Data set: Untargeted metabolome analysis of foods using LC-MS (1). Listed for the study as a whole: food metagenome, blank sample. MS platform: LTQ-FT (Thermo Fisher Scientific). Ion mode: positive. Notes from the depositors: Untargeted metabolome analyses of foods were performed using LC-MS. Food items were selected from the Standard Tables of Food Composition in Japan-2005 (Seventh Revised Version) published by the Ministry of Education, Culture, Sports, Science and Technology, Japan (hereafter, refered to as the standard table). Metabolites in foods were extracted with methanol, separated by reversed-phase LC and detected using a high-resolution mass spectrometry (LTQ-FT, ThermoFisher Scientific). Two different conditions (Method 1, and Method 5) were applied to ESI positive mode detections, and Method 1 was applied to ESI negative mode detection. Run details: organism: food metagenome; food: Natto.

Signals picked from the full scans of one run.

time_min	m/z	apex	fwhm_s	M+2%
48.84	683.417	3.0e5	15	-
48.84	719.436	2.1e5	13	-
48.90	480.250	2.4e5	14	-
48.92	926.100	4.2e5	28	-
48.92	690.544	2.0e5	19	-
48.95	471.355	4.6e5	21	-
48.95	616.204	2.2e5	16	-
48.95	613.821	1.9e5	19	-
48.98	426.239	6.7e5	19	-
48.98	656.817	4.6e5	16	-
48.98	672.409	2.3e5	16	-
48.98	1311.536	2.0e5	16	29
49.01	1312.130	6.4e5	13	6
49.01	613.806	2.0e5	8	-
49.06	489.140	4.0e5	14	-
49.11	388.223	3.4e5	15	-
49.14	651.315	3.1e5	13	-
49.19	690.529	2.1e5	33	-
49.22	1149.574	5.0e5	17	24
49.25	685.318	5.0e5	23	-
49.25	576.377	3.2e5	15	-
49.25	808.917	2.0e5	23	-
49.28	976.452	5.8e5	16	-
49.28	383.197	3.2e5	13	-
49.33	580.317	3.0e5	13	-
49.38	806.411	5.3e5	14	11
49.38	1013.575	2.4e5	13	19
49.44	519.114	7.5e5	17	-
49.44	523.292	2.8e5	20	-
49.44	690.549	2.0e5	6	-
49.46	428.312	2.4e5	27	-
49.49	690.560	2.1e5	33	-
49.54	491.323	6.5e5	22	-
49.54	510.293	2.6e5	17	-
49.54	1324.638	2.4e5	14	-
49.59	1295.633	6.0e5	15	26
49.59	959.525	3.1e5	17	15
49.59	556.408	3.1e5	22	-
49.59	648.318	2.1e5	12	-
49.69	703.405	2.5e5	17	-
49.69	613.845	2.4e5	15	-
49.69	965.419	2.4e5	15	-
49.72	690.573	2.5e5	18	-
49.72	793.385	1.9e5	12	-
49.75	454.234	2.9e5	14	-
49.75	1165.498	2.0e5	11	-
49.80	688.347	2.1e5	19	-
49.83	639.157	2.9e5	20	-
49.85	471.355	6.7e5	17	-
49.85	613.829	2.0e5	24	-
49.93	372.249	5.1e5	17	-
49.93	705.420	2.3e5	13	-
49.93	1354.140	2.2e5	11	-
49.96	945.509	3.4e5	21	-
49.96	685.282	2.7e5	16	-
49.98	1091.568	5.3e5	19	21
49.98	627.445	3.4e5	16	-
49.98	613.819	1.9e5	37	-
50.04	525.308	2.2e5	21	-
50.11	897.017	7.9e5	27	-
50.11	743.350	6.9e5	11	9
50.14	1251.644	2.0e5	15	-
50.20	538.324	5.5e5	16	-
50.23	959.987	5.3e5	19	-
50.23	622.418	2.8e5	15	-
50.26	840.396	3.2e5	13	11
50.28	916.991	2.0e5	16	-
50.34	1149.574	6.3e5	17	24
50.36	1171.284	3.0e5	16	20
50.39	855.389	5.1e5	17	-
50.44	780.395	5.5e5	14	7
50.46	505.339	5.3e5	17	-
50.46	856.392	2.3e5	14	-
50.62	557.277	3.9e5	21	-
50.62	943.530	2.4e5	14	17
50.65	493.176	6.3e5	16	-
50.68	471.355	3.0e5	15	-
50.68	463.256	2.0e5	18	53
50.68	729.355	2.0e5	15	-
50.73	579.135	2.0e5	16	-
50.76	665.461	6.2e5	16	7
50.81	1337.645	3.1e5	16	32
50.84	462.297	4.1e5	21	-
50.84	867.558	3.1e5	13	11
50.84	590.392	2.5e5	23	-
50.84	609.146	1.9e5	24	-
50.86	535.145	2.4e5	15	-
51.03	975.519	5.0e5	18	16
51.06	729.456	3.1e5	13	-
51.09	992.419	3.5e5	16	14
51.09	1150.077	2.8e5	16	-
51.09	534.133	2.2e5	11	-
51.11	1251.606	5.8e5	16	-
51.17	1107.564	6.4e5	23	-
51.17	622.419	2.3e5	14	-
51.27	834.482	2.4e5	14	-
51.29	590.393	3.1e5	20	-
51.29	1126.662	2.9e5	14	22
51.29	1126.696	2.2e5	14	25
51.32	505.339	7.8e5	23	4
51.32	563.831	2.5e5	14	-
51.39	1221.635	3.3e5	14	27
51.39	462.297	2.9e5	26	-
51.47	1091.569	2.1e5	16	20
51.52	501.308	2.8e5	20	-
51.62	706.325	2.3e5	17	-
51.67	406.234	4.1e5	17	-
51.70	677.321	2.1e5	15	-
51.72	1121.578	6.5e5	13	17
51.72	819.388	4.4e5	17	10
51.75	1119.564	6.4e5	15	-
51.75	660.230	2.6e5	14	-
51.80	991.514	6.6e5	13	14
51.80	630.198	2.5e5	16	-
51.80	783.455	2.3e5	16	-
51.80	1337.645	2.1e5	16	32
51.83	1105.585	4.9e5	18	25
51.86	570.424	3.1e5	21	-
51.88	1191.585	5.6e5	20	22
51.94	813.465	3.4e5	16	14
51.96	989.499	2.6e5	12	-
52.08	392.218	2.6e5	20	-
52.08	505.339	2.6e5	23	-
52.17	1353.537	3.5e5	17	22
52.39	734.319	5.1e5	20	8
52.39	915.498	2.9e5	16	17
52.42	339.137	3.3e5	22	-
52.45	675.446	2.5e5	19	-
52.55	919.553	5.5e5	14	11
52.57	813.465	2.9e5	19	-
52.60	406.234	6.2e5	16	-
52.80	1395.647	7.8e5	16	28
52.83	669.323	5.3e5	21	-
52.86	669.492	2.2e5	19	-
52.89	1338.144	3.7e5	16	-
52.89	1366.646	2.0e5	17	-
52.95	652.398	1.9e5	17	-
52.97	604.408	4.1e5	24	6
52.97	844.987	2.1e5	14	-
53.00	632.199	3.7e5	17	-
53.00	392.218	2.1e5	18	-
53.14	758.944	3.3e5	12	-
53.14	1161.575	2.8e5	16	27
53.16	862.430	6.3e5	14	10
53.26	608.362	3.7e5	12	-
53.26	1055.059	1.9e5	12	-
53.32	961.529	2.4e5	11	-
53.34	1465.976	3.8e5	14	40
53.40	1396.152	3.4e5	16	7
53.45	1293.655	4.1e5	14	27
53.48	949.243	4.4e5	14	16
53.53	829.460	3.1e5	15	13
53.63	751.346	2.0e5	16	-
53.66	813.465	2.2e5	17	14
53.68	945.509	3.8e5	16	16
53.71	959.525	2.7e5	16	-
53.71	955.000	2.6e5	14	-
53.96	1307.633	2.6e5	15	26
53.96	929.513	2.6e5	18	18
54.01	532.281	1.9e5	17	-
54.07	584.439	2.9e5	16	-
54.31	1379.655	5.3e5	16	34
54.31	920.422	2.4e5	16	16
54.36	683.508	2.5e5	16	7
54.47	734.319	2.1e5	20	-
54.50	596.796	7.0e5	14	-
54.50	597.298	2.5e5	16	-
54.50	792.374	2.0e5	14	11
54.59	1140.179	2.0e5	12	-
54.62	1191.507	3.3e5	18	17
54.62	973.503	3.0e5	16	-
54.74	1293.617	7.0e5	11	-
54.74	945.508	2.3e5	27	19
54.74	1076.056	2.1e5	13	-
54.84	1396.149	6.8e5	13	-
54.87	975.518	6.8e5	14	17
54.90	1177.587	5.7e5	17	-
54.98	683.508	6.9e5	16	5
54.98	627.319	4.6e5	18	7
55.03	941.514	3.7e5	18	22
55.25	1396.148	6.8e5	16	-
55.31	929.512	4.3e5	16	16
55.40	1278.611	5.3e5	14	-
55.43	791.378	6.7e5	16	10
55.43	783.454	5.8e5	16	10
55.43	581.289	2.7e5	14	-
55.46	1161.572	7.7e5	16	20
55.46	897.383	6.7e5	17	8
55.46	698.326	3.9e5	12	-
55.69	783.168	2.6e5	24	-
55.72	1233.597	6.6e5	19	24
55.72	646.193	3.5e5	19	6
55.78	743.304	2.0e5	16	-
55.89	255.065	5.0e5	9	-
55.92	1140.208	2.8e5	15	-
55.92	1453.659	2.5e5	13	36
55.92	991.515	2.4e5	13	18
55.95	704.320	4.0e5	21	10
55.95	717.492	3.3e5	22	8
56.09	1379.654	4.0e5	15	31
56.12	1091.567	2.0e5	19	-
56.23	606.260	2.4e5	18	-
56.26	627.318	3.3e5	19	8
56.26	680.198	2.2e5	19	6
56.29	1162.579	2.4e5	15	-
56.32	813.464	2.0e5	35	-
56.39	1396.144	7.2e5	21	-
56.39	1314.621	2.4e5	17	-
56.46	1107.559	2.0e5	23	25
56.52	719.331	2.4e5	17	-
56.61	404.255	2.3e5	17	-
56.77	846.572	2.0e5	15	14
56.86	957.509	4.5e5	18	-
56.91	727.845	2.0e5	17	-
56.94	1438.161	4.5e5	14	-
56.97	606.260	2.6e5	19	-
57.06	285.076	6.7e5	16	-
57.06	1203.584	2.1e5	15	25
57.12	1379.653	6.2e5	15	27
57.12	690.329	3.5e5	15	-
57.12	1380.156	2.4e5	12	-
57.22	1408.658	2.0e5	17	-
57.25	1438.161	3.1e5	13	11
57.29	977.525	3.0e5	17	5
57.32	638.354	2.4e5	16	-
57.76	1086.547	4.1e5	14	-
57.82	1336.132	2.5e5	29	-
57.89	1188.580	6.2e5	15	-
57.92	1437.661	5.0e5	17	28
57.98	783.455	2.7e5	15	13
58.01	740.403	2.2e5	17	12
58.11	646.302	1.9e5	17	-
58.14	813.464	7.5e5	17	10
58.14	945.507	7.2e5	17	12
58.14	1234.097	3.2e5	13	8
58.20	1174.656	2.0e5	17	20
58.35	929.513	2.0e5	16	17
58.42	783.445	1.9e5	15	9
58.54	751.477	3.2e5	17	8
58.64	915.497	2.0e5	17	16
58.70	960.527	4.2e5	28	-
58.75	740.403	2.2e5	16	8
58.85	1421.664	2.0e5	17	27
58.88	617.405	4.0e5	15	6
59.01	1203.585	2.1e5	14	22
59.01	915.497	1.9e5	14	-
59.15	617.299	7.0e5	19	-
59.15	945.508	2.5e5	21	16
59.19	759.299	4.0e5	17	10
59.19	817.430	3.1e5	18	13
59.25	1071.540	7.1e5	16	-
59.73	759.298	3.5e5	15	9
59.73	727.845	2.6e5	31	-
59.76	1107.560	6.5e5	27	20
59.79	1438.059	6.6e5	18	-
59.79	720.335	2.7e5	27	-
59.79	1446.675	2.4e5	23	-
59.88	1437.911	3.5e5	14	-
59.88	1447.176	1.9e5	23	-
60.08	973.503	1.9e5	18	-
60.11	1320.622	3.2e5	14	-
60.11	783.454	3.1e5	15	9
60.11	1356.633	1.9e5	17	-
60.17	1203.583	2.6e5	15	21
60.40	1276.107	2.0e5	23	-
60.70	711.835	2.4e5	33	-
60.74	1091.565	3.9e5	22	21
60.78	1414.658	2.9e5	14	-
60.84	945.507	2.1e5	18	15
60.99	382.154	2.8e5	17	4
61.09	957.507	6.2e5	17	-
61.16	813.463	7.9e5	19	-
61.19	1276.107	2.8e5	13	4
61.25	781.438	2.7e5	17	-
61.31	973.501	6.2e5	15	14
61.31	783.454	2.7e5	15	10
61.90	774.386	7.9e5	17	9
62.02	1391.651	3.0e5	19	32
62.02	1392.153	2.1e5	17	-
62.05	929.511	6.4e5	17	17
62.05	783.453	3.3e5	19	11
62.46	957.507	7.4e5	18	12
62.57	1068.840	2.3e5	18	-
62.84	1059.539	1.9e5	15	18
62.87	1071.087	1.9e5	22	-
62.90	774.386	7.6e5	15	9
62.90	418.316	2.2e5	18	-
63.06	1116.049	4.0e5	19	-
63.09	1278.615	2.1e5	22	-
63.12	945.507	5.3e5	23	17
63.12	1276.019	2.7e5	19	-
63.16	1115.548	2.8e5	19	-
63.63	943.524	3.4e5	25	11
63.87	685.450	6.0e5	14	6
64.01	1245.601	7.3e5	14	22
64.01	783.456	3.9e5	14	9
64.18	959.564	5.2e5	25	14
64.82	925.481	5.2e5	15	11
64.87	414.285	5.5e5	15	2
65.02	1057.562	3.7e5	17	18
65.12	402.285	5.1e5	8	-
65.20	599.396	3.4e5	23	-
65.20	636.421	2.7e5	24	-
65.23	781.476	5.6e5	24	-
65.29	617.407	5.5e5	24	8
65.31	925.521	3.0e5	24	21
65.31	782.480	2.3e5	24	-
65.61	943.588	2.5e5	28	57
65.64	942.523	2.9e5	25	-
65.76	1089.599	2.9e5	37	-
65.83	346.260	2.8e5	17	-
66.20	1013.536	5.3e5	13	14
66.31	795.455	2.0e5	17	4
66.36	655.277	4.9e5	16	5
66.79	899.501	5.3e5	20	16
66.79	1136.538	2.6e5	26	-
66.82	1134.801	7.2e5	27	-
66.82	1135.135	4.8e5	27	-
66.82	402.285	4.0e5	18	-
66.82	1134.132	3.2e5	27	-
66.85	1135.469	2.4e5	27	-
66.88	1136.204	7.1e5	24	-
66.94	1134.467	7.1e5	26	-
67.03	958.511	2.1e5	18	9
67.13	957.507	4.3e5	18	-
67.39	416.301	7.8e5	18	2
67.39	899.503	2.1e5	18	15
67.59	618.410	5.0e5	32	-
67.62	599.396	7.0e5	30	6
67.62	441.374	4.8e5	28	7
67.64	605.443	6.5e5	30	-
67.64	737.487	5.3e5	30	11
67.64	423.363	2.7e5	30	6
67.68	895.509	5.6e5	32	14
67.76	1059.580	3.8e5	28	-
67.98	944.533	5.4e5	26	5
68.10	1001.534	4.7e5	17	14
68.10	811.450	3.2e5	15	10
68.41	985.541	6.2e5	14	11
68.49	1085.561	3.2e5	14	17
68.62	444.308	5.8e5	7	-
68.64	416.302	4.6e5	6	-
68.66	798.491	1.9e5	24	-
68.81	445.312	3.2e5	18	-
68.86	779.462	2.1e5	32	-
69.08	943.529	3.2e5	72	12
69.20	987.519	2.5e5	16	17
69.81	550.447	4.7e5	21	-
70.04	536.432	2.9e5	18	4
70.10	1069.501	2.0e5	19	15
70.25	635.417	6.5e5	23	6
70.25	617.407	5.9e5	23	5
70.25	599.396	3.5e5	21	7
70.25	441.374	2.7e5	19	4
70.42	839.482	3.0e5	15	11
70.81	404.300	4.7e5	17	1
71.61	914.548	3.3e5	18	11
71.95	955.528	2.2e5	17	14
72.15	790.381	2.8e5	16	12
72.17	404.207	2.8e5	21	-
72.17	387.180	2.4e5	19	3
72.81	418.316	5.3e5	17	2
72.81	957.542	2.0e5	20	15
73.02	254.089	7.6e5	12	-
73.10	839.478	4.2e5	21	14
73.15	253.082	2.0e5	21	-
73.20	254.089	7.8e5	16	-
73.29	254.089	4.3e5	14	-
73.38	458.322	6.3e5	21	2
73.71	658.400	2.5e5	15	5
73.94	923.498	7.8e5	17	12
74.15	971.521	3.3e5	16	14
74.27	476.277	4.7e5	17	2
74.41	374.290	3.9e5	17	1
74.89	730.360	3.0e5	17	7
75.55	951.548	3.2e5	16	11
76.42	599.395	2.2e5	20	7
76.45	1269.828	3.2e5	14	29
76.45	652.442	2.0e5	22	6
76.98	472.338	2.8e5	19	2
77.30	941.509	4.6e5	16	12
77.39	696.416	2.8e5	16	7
78.00	315.252	5.4e5	17	1
78.08	440.277	3.0e5	21	2
78.56	825.463	2.7e5	18	10
79.21	955.579	3.7e5	17	12
79.71	955.526	2.1e5	18	16
82.85	402.321	1.9e5	18	2
83.67	577.276	5.0e5	48	3
83.70	595.286	6.3e5	48	-
85.19	599.438	2.0e5	38	-
85.82	973.628	2.7e5	23	13
85.99	548.334	5.8e5	22	-
85.99	1067.670	3.7e5	19	14
86.16	579.364	5.4e5	18	4
86.18	480.309	2.2e5	25	-
86.18	520.328	2.2e5	50	-
86.93	522.282	2.9e5	40	3
87.39	927.601	2.2e5	16	11
88.43	520.327	7.2e5	59	-
